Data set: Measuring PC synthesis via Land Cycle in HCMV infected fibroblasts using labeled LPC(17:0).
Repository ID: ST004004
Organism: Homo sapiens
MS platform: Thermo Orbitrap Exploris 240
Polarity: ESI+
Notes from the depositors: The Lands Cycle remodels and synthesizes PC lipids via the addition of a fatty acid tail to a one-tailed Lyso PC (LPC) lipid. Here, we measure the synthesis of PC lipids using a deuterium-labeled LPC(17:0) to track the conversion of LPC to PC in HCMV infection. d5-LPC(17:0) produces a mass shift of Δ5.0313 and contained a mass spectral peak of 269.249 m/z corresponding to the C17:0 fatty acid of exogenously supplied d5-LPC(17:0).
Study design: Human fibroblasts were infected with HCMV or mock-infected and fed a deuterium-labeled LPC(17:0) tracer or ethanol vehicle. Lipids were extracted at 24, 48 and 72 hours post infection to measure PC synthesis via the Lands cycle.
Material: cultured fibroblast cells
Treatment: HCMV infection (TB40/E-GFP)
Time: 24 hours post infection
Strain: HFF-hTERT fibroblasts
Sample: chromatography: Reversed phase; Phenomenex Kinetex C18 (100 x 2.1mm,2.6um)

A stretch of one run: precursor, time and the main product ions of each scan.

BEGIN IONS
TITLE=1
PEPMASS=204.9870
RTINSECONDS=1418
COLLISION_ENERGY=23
204.9871 100
203.0844 16
202.0781 85
88.9781 20
78.8825 14
75.8820 13
END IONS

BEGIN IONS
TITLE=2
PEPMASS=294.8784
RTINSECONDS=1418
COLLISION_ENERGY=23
279.0934 14
202.0782 100
164.9209 19
115.7559 14
109.4494 14
100.4180 14
90.5593 15
63.2840 14
61.7068 14
56.2532 14
END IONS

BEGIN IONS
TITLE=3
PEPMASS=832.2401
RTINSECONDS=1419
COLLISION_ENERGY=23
503.1071 9
429.0898 17
415.0379 21
355.0699 100
299.0621 26
281.0514 13
239.0953 10
221.0849 11
203.0819 9
202.0877 9
202.0781 54
161.8909 8
149.8273 8
END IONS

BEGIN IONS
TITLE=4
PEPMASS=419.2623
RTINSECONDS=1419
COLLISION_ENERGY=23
228.9757 39
228.9603 72
202.0775 100
88.9784 21
52.9821 23
END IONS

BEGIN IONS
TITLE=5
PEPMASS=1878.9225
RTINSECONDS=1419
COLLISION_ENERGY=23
1486.0305 23
721.5226 21
688.4695 22
580.7374 20
494.1494 19
459.0132 20
346.4479 22
235.3491 21
202.0775 100
183.3259 20
END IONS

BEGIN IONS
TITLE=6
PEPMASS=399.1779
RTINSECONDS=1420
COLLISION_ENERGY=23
399.1776 100
275.1854 2
228.9644 3
202.0777 12
163.0987 2
159.9648 2
END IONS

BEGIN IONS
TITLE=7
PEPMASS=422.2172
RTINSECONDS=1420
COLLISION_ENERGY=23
228.9701 17
202.0779 100
191.2164 16
111.0055 18
101.0809 19
85.0986 15
82.9284 19
55.0235 17
END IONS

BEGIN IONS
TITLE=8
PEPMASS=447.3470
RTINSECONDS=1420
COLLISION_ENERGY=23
429.1472 24
257.1502 18
203.0827 20
202.0778 100
103.0295 15
86.9683 18
END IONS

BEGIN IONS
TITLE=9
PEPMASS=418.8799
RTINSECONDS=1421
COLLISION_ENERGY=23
394.2929 80
228.9696 91
220.2553 85
178.0956 100
156.8063 86
154.8829 82
65.8920 74
51.0428 73
END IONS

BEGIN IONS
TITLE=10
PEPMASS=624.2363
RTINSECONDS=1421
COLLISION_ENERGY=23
190.4496 70
140.5997 60
131.5094 73
125.4089 78
104.6000 74
88.9781 100
76.3667 67
END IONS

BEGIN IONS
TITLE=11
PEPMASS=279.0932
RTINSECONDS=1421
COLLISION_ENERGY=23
279.0930 100
228.9746 5
211.9448 5
149.9405 6
119.1180 5
99.9487 6
80.9885 5
74.9746 5
53.0623 5
END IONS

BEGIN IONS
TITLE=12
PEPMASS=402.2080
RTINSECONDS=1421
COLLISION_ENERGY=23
287.1785 80
255.9473 100
113.1005 90
101.9442 89
74.9754 84
END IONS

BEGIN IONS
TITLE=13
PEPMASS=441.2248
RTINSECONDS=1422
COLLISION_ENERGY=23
441.2242 100
425.1071 3
401.0063 4
255.0755 3
232.7525 3
80.9893 3
57.9700 3
55.9289 4
END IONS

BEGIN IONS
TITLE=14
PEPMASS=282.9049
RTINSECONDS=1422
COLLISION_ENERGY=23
262.9909 74
203.4469 72
189.7243 78
183.7569 85
167.3801 69
161.6503 70
158.6179 100
148.9478 82
125.8018 89
102.4965 75
62.5781 81
58.1318 81
53.2167 86
END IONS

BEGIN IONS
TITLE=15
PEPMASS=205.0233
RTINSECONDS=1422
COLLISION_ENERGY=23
205.0230 100
98.8828 13
88.9780 21
77.9413 15
END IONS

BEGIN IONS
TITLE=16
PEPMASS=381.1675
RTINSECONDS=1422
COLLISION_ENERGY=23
381.1668 100
228.9717 10
189.9021 6
56.0269 7
END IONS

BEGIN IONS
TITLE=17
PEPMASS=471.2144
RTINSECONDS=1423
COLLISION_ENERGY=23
471.2143 100
429.7616 18
251.7751 20
250.0302 19
137.9608 19
135.0442 17
99.9897 22
74.9536 18
67.9491 17
61.9071 18
59.9984 20
END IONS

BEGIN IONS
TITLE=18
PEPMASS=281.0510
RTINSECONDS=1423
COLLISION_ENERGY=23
281.0521 68
238.2497 24
230.2127 30
228.9693 100
202.0894 52
186.0875 27
175.0257 26
127.1206 25
103.9826 27
END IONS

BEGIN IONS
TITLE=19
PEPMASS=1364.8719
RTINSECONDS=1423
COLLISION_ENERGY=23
1347.1626 100
420.0507 85
386.1122 80
293.3346 82
END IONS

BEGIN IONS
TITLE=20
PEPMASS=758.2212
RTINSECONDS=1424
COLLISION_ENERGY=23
503.1069 65
470.5762 5
429.0887 65
415.0363 38
398.4459 6
387.3369 7
359.0288 29
355.0705 40
341.0178 9
299.0618 100
295.1030 6
285.0115 6
281.0509 36
276.2041 7
246.1478 5
239.0951 14
225.0435 8
221.0851 16
219.0255 5
149.0451 12
END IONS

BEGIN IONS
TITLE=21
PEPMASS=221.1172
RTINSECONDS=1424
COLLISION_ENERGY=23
221.1172 100
202.0894 10
90.9766 32
71.0983 5
END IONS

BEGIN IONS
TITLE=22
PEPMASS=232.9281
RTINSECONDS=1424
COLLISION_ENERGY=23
228.9646 100
102.0285 72
56.9852 79
END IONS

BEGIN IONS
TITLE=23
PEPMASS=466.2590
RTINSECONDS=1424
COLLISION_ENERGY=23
448.1309 88
367.5607 82
145.4457 89
117.4092 79
99.8239 81
64.9713 100
END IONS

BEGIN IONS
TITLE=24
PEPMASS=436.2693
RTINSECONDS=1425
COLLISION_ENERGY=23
314.5469 89
184.2145 100
139.3677 76
99.8502 77
88.5905 83
86.2035 74
79.3641 84
69.9849 85
51.2651 98
END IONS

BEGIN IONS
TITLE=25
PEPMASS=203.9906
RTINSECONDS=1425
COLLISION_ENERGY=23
203.9905 100
180.1789 15
END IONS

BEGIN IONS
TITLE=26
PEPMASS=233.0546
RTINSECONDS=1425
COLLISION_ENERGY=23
233.0542 100
226.2021 18
207.8931 21
114.0113 18
END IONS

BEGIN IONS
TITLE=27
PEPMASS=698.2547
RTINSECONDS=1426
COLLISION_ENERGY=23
312.7393 81
300.2746 86
271.1529 84
247.8743 87
228.9615 100
219.8071 83
214.2009 89
154.0116 85
146.8319 94
131.9822 75
124.1500 83
118.9344 93
103.1233 94
END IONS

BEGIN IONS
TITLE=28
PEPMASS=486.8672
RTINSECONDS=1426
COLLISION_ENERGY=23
399.6293 99
390.5184 100
307.6660 91
300.4543 96
240.6203 95
157.1938 93
138.4077 95
97.9808 84
END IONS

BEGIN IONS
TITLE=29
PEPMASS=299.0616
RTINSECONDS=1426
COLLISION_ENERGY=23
225.1286 100
90.8953 81
68.9830 84
56.0315 79
END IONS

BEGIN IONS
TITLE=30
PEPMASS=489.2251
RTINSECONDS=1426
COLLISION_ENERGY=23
489.2242 100
414.9285 5
406.2385 6
384.7491 5
290.1867 6
230.1232 6
228.9710 6
203.0713 5
187.8798 6
142.1009 5
132.1067 5
106.0644 5
73.9982 5
53.9238 5
END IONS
